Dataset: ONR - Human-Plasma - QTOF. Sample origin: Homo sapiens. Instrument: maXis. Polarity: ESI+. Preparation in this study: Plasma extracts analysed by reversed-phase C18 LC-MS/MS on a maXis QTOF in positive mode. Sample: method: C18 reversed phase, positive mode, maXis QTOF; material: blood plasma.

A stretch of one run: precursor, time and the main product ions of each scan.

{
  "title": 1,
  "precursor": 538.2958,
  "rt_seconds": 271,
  "mz": [133.0847, 144.0729, 177.1150, 535.2869, 535.7836, 536.2906, 538.2965],
  "RelativeIntensity": [31, 16, 18, 23, 19, 15, 999]
}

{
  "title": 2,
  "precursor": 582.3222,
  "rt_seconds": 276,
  "mz": [449.2096, 558.0163, 579.2468, 582.3226],
  "RelativeIntensity": [50, 75, 50, 999]
}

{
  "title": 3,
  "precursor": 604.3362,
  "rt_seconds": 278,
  "mz": [299.1489, 371.1702, 601.3105, 602.3417, 604.3345],
  "RelativeIntensity": [45, 39, 34, 46, 999]
}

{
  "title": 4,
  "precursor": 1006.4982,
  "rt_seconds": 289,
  "mz": [360.1798, 388.1694, 399.1797, 400.1863, 517.2216, 518.2306, 586.2321, 648.2869, 658.2714, 675.2961, 744.3163, 745.3123, 762.3265, 857.3960, 858.3927, 875.4166, 989.4868, 1006.5022],
  "RelativeIntensity": [161, 75, 88, 44, 108, 40, 48, 42, 43, 124, 44, 87, 105, 127, 75, 59, 59, 999]
}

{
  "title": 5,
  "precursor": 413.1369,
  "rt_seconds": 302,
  "mz": [121.1002, 133.1027, 142.9385, 143.0886, 145.1020, 155.0845, 157.1023, 160.9476, 183.1161, 197.1374, 209.0766, 213.1615, 214.1678, 253.1956, 254.1974, 271.2018],
  "RelativeIntensity": [34, 44, 999, 37, 46, 44, 67, 53, 42, 54, 41, 141, 41, 193, 42, 51]
}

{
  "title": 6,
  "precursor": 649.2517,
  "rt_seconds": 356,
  "mz": [253.0819, 271.1423, 284.1172, 299.1397, 300.1413, 301.1161, 301.1482, 326.1252, 327.1334, 428.1545, 429.1650, 488.2717, 580.2034, 649.2546],
  "RelativeIntensity": [22, 29, 23, 999, 227, 46, 37, 128, 53, 74, 46, 31, 29, 117]
}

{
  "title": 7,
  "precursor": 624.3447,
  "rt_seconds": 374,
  "mz": [255.2111, 256.2148, 273.2218, 393.9712, 449.2538, 455.9872, 475.9939, 477.9891, 540.0066, 558.0162, 622.0292],
  "RelativeIntensity": [135, 24, 30, 28, 25, 25, 28, 48, 124, 44, 999]
}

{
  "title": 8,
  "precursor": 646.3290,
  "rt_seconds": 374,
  "mz": [199.0215, 217.0333, 451.2829, 452.2861, 469.2926, 470.2957, 471.2982, 511.3055, 646.3262],
  "RelativeIntensity": [32, 20, 155, 26, 999, 293, 80, 43, 124]
}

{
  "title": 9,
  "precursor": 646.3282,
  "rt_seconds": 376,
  "mz": [179.0687, 199.0201, 451.2816, 452.2881, 469.2924, 470.2970, 471.3005, 511.2987, 644.0073, 646.3261],
  "RelativeIntensity": [32, 30, 179, 43, 999, 308, 49, 44, 23, 118]
}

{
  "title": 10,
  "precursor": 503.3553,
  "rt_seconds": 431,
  "mz": [123.0421, 131.0820, 467.2975, 468.3035, 469.2979, 501.3244, 503.3566],
  "RelativeIntensity": [26, 27, 234, 30, 28, 31, 999]
}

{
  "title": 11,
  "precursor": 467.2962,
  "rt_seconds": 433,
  "mz": [80.9475, 465.2802, 467.2959],
  "RelativeIntensity": [55, 66, 999]
}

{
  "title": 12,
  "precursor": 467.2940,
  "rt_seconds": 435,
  "mz": [99.0783, 123.0414, 155.1066, 175.1490, 387.3264, 429.3364, 449.2659, 465.2786, 467.2956],
  "RelativeIntensity": [54, 68, 63, 75, 62, 108, 81, 83, 999]
}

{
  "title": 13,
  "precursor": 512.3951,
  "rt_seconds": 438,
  "mz": [102.0941, 123.1181, 151.0366, 255.2337, 256.2352, 312.2912, 313.2945, 314.2957, 338.3181, 512.3973],
  "RelativeIntensity": [51, 193, 49, 469, 146, 999, 349, 85, 68, 261]
}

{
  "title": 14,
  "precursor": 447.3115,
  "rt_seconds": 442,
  "mz": [95.0851, 101.0625, 121.1028, 127.0400, 143.0088, 145.1000, 147.1160, 148.1179, 155.1436, 159.1184, 161.1317, 162.1336, 173.1313, 255.2114, 256.2139, 273.2190, 274.2260, 329.1976, 445.2599, 447.3128],
  "RelativeIntensity": [49, 44, 74, 56, 59, 86, 160, 62, 49, 108, 209, 43, 99, 999, 286, 855, 199, 52, 66, 80]
}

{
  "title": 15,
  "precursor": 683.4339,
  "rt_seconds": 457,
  "mz": [345.2332, 381.2077, 683.4348],
  "RelativeIntensity": [32, 32, 999]
}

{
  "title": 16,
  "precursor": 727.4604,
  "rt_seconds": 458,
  "mz": [101.0604, 193.1232, 308.7650, 345.2385, 371.2079, 725.4402, 727.4564],
  "RelativeIntensity": [45, 44, 46, 125, 55, 46, 999]
}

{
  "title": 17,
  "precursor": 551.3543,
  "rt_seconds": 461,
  "mz": [123.0418, 339.2228, 551.3539],
  "RelativeIntensity": [42, 30, 999]
}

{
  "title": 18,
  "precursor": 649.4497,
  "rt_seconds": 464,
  "mz": [345.2365, 649.4507],
  "RelativeIntensity": [33, 999]
}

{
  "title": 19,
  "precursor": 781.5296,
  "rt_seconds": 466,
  "mz": [235.1390, 321.2354, 343.2231, 781.5264],
  "RelativeIntensity": [41, 66, 68, 999]
}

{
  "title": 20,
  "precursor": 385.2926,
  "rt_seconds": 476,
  "mz": [153.0516, 297.2803, 324.3233, 355.2106, 385.2916],
  "RelativeIntensity": [31, 101, 34, 42, 999]
}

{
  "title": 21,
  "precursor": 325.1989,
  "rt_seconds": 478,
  "mz": [80.9495, 184.2014, 186.2222, 187.2232, 325.1996],
  "RelativeIntensity": [97, 100, 999, 137, 514]
}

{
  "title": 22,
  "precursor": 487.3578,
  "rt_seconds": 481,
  "mz": [80.9478, 311.2945, 321.2538, 485.2712, 485.3263, 487.3606],
  "RelativeIntensity": [80, 64, 53, 60, 74, 999]
}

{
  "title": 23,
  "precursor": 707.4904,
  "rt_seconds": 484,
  "mz": [707.3813, 707.4910],
  "RelativeIntensity": [21, 999]
}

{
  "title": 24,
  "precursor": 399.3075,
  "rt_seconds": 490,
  "mz": [283.2642, 311.2952, 312.3037, 343.2209, 397.1964, 399.3069],
  "RelativeIntensity": [25, 178, 28, 50, 32, 999]
}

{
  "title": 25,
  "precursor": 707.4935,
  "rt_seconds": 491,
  "mz": [644.0044, 707.4937],
  "RelativeIntensity": [50, 999]
}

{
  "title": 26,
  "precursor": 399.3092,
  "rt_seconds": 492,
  "mz": [95.0867, 311.2946, 312.2995, 343.2240, 397.2009, 399.3075],
  "RelativeIntensity": [23, 504, 146, 82, 33, 999]
}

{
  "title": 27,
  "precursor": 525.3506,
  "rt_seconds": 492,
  "mz": [273.1772, 329.2093, 449.2910, 522.5912, 523.2906, 525.3516],
  "RelativeIntensity": [48, 38, 43, 33, 34, 999]
}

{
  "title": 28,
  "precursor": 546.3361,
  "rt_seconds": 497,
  "mz": [263.0463, 319.0632, 319.1089, 320.1161, 375.1721, 376.1724, 425.2828, 431.2365, 432.2383, 487.2939, 488.2972, 509.2768, 511.3531],
  "RelativeIntensity": [103, 72, 358, 143, 999, 148, 67, 350, 76, 118, 97, 314, 64]
}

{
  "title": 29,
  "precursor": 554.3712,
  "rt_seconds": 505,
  "mz": [325.1324, 551.3875, 551.6389, 552.6406, 554.3723],
  "RelativeIntensity": [50, 45, 143, 79, 999]
}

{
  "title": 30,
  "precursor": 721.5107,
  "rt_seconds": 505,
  "mz": [167.1084, 256.8187, 721.5074],
  "RelativeIntensity": [50, 67, 999]
}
